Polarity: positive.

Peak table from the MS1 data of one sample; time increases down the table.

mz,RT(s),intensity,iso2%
158.007,474,2.0e1,-
115.971,474,1.9e1,-
114.965,474,6.1e0,-
140.995,475,1.1e1,-
110.520,475,7.1e0,-
139.990,475,1.6e1,-
142.970,475,1.3e1,-
337.286,476,9.1e0,-
113.014,476,6.3e0,-
110.018,477,2.5e1,-
155.003,480,4.0e1,-
159.968,480,1.7e1,-
184.983,480,1.3e1,-
156.014,481,5.3e0,-
112.515,482,1.0e1,-
114.977,483,1.2e1,-
149.959,484,8.1e0,-
124.966,484,6.1e0,-
111.518,485,1.1e1,-
115.968,485,2.1e1,-
467.274,485,1.8e1,-
171.993,485,8.5e0,-
184.988,486,1.8e1,-
111.984,487,2.1e1,-
159.972,487,1.6e1,-
113.020,487,5.1e0,-
241.890,488,1.9e1,-
145.927,488,8.1e0,-
228.201,489,1.1e1,-
142.993,489,9.1e0,-
313.276,489,7.1e0,-
155.001,490,4.0e1,-
114.079,490,6.2e0,-
147.973,490,6.1e0,-
158.006,491,2.1e1,-
184.985,491,1.5e1,-
182.983,491,2.5e1,-
100.510,491,2.4e1,-
169.982,491,1.3e1,-
171.147,492,6.1e0,-
449.268,494,1.0e1,-
485.285,494,9.1e0,-
202.014,494,6.1e0,-
139.990,495,2.1e1,-
110.524,495,6.1e0,-
114.972,495,1.2e1,-
137.993,495,9.0e0,-
128.956,496,4.8e1,-
228.203,496,4.5e1,-
201.011,496,3.1e1,-
182.987,496,2.6e1,-
156.965,496,5.8e0,-
155.004,497,3.7e1,-
158.006,497,2.4e1,-
115.967,497,1.4e1,-
303.888,497,1.1e1,-
275.900,497,8.1e0,-
185.988,498,1.7e1,-
175.149,498,9.1e0,-
102.032,498,6.1e0,-
169.979,499,1.0e1,-
145.930,499,9.2e0,-
102.094,500,1.6e1,-
112.965,500,1.5e1,-
102.010,500,6.1e0,-
143.959,500,1.9e1,-
130.008,501,1.3e1,-
156.971,501,8.8e0,-
113.015,501,6.1e0,-
111.522,502,1.6e1,-
193.153,502,5.6e0,-
186.965,503,4.2e1,-
100.014,503,7.1e0,-
171.997,503,1.9e1,-
110.519,503,5.1e0,-
169.983,504,1.9e1,-
140.999,504,1.0e1,-
100.510,505,2.1e1,-
313.273,505,7.8e0,-
184.992,506,1.1e1,-
131.981,506,6.1e0,-
155.005,506,3.6e1,-
165.982,506,1.1e1,-
115.970,507,1.8e1,-
158.007,508,2.0e1,-
142.962,508,9.1e0,-
449.270,509,8.1e0,-
143.965,509,1.9e1,-
102.015,509,9.5e0,-
201.010,510,2.2e1,-
113.020,510,1.0e1,-
130.008,510,1.0e1,-
102.036,510,5.6e0,-
143.040,510,5.6e0,-
169.985,511,1.3e1,-
186.963,511,4.0e1,-
241.887,511,1.6e1,-
243.890,511,7.3e0,-
153.982,512,8.1e0,-
337.281,512,7.1e0,-
468.289,512,6.1e0,-
171.995,513,8.1e0,-
100.511,513,2.5e1,-
149.026,513,6.1e0,-
201.014,514,2.4e1,-
112.961,514,1.9e1,-
155.000,514,3.2e1,-
182.990,514,2.6e1,-
158.010,514,1.8e1,-
171.152,515,7.1e0,-
102.128,515,5.1e0,-
185.991,515,1.7e1,-
182.983,517,3.1e1,-
114.973,517,1.5e1,-
172.000,518,8.5e0,-
113.065,518,6.1e0,-
142.960,518,1.3e1,-
485.307,518,6.1e0,-
140.996,519,1.1e1,-
115.971,519,2.2e1,-
185.985,520,1.8e1,-
128.955,521,4.3e1,-
110.521,521,5.1e0,-
291.208,521,5.9e0,-
111.982,522,2.1e1,-
201.014,522,2.0e1,-
130.011,522,1.2e1,-
102.014,522,8.5e0,-
112.957,523,1.3e1,-
117.962,523,1.1e1,-
100.509,524,2.4e1,-
102.093,524,2.1e1,-
158.008,524,2.3e1,-
144.987,524,8.6e0,-
142.971,525,1.3e1,-
100.014,525,6.1e0,-
155.000,526,4.6e1,-
143.966,526,1.9e1,-
303.899,526,6.1e0,-
111.986,526,2.4e1,-
117.940,526,7.7e0,-
169.984,527,1.5e1,-
101.074,527,5.9e0,-
201.010,529,2.3e1,-
102.007,529,6.1e0,-
126.963,530,8.1e0,-
172.000,530,1.6e1,-
102.092,530,1.5e1,-
113.018,531,1.1e1,-
201.016,531,2.0e1,-
241.891,532,2.3e1,-
417.247,532,8.1e0,-
125.967,532,7.6e0,-
145.935,532,1.1e1,-
111.989,533,1.8e1,-
114.965,535,9.8e0,-
140.967,536,1.1e1,-
112.519,536,1.3e1,-
165.987,536,9.1e0,-
111.985,537,2.1e1,-
101.013,537,7.1e0,-
143.042,538,7.6e0,-
115.966,538,2.5e1,-
137.983,539,7.9e0,-
102.511,539,5.1e0,-
113.017,539,1.2e1,-
169.982,540,1.4e1,-
140.999,541,1.2e1,-
102.035,541,9.1e0,-
149.023,541,8.1e0,-
130.010,541,1.1e1,-
171.992,542,1.0e1,-
420.224,542,7.8e0,-
102.092,542,2.0e1,-
112.960,542,1.9e1,-
389.209,542,1.6e1,-
369.162,542,1.2e1,-
165.990,543,1.1e1,-
158.008,544,1.6e1,-
149.954,544,7.1e0,-
144.994,544,7.1e0,-
102.016,544,6.1e0,-
159.972,545,1.5e1,-
130.970,545,4.4e1,-
110.523,545,6.7e0,-
143.961,546,1.2e1,-
107.071,546,6.1e0,-
129.057,546,6.1e0,-
487.102,547,1.3e1,-
169.980,547,1.3e1,-
184.993,547,1.2e1,-
171.993,547,9.1e0,-
201.012,548,3.1e1,-
474.256,549,4.2e1,-
241.886,549,1.6e1,-
138.984,549,7.1e0,-
147.062,549,6.1e0,-
404.215,549,4.8e1,-
267.131,549,3.3e1,-
410.168,549,1.9e1,-
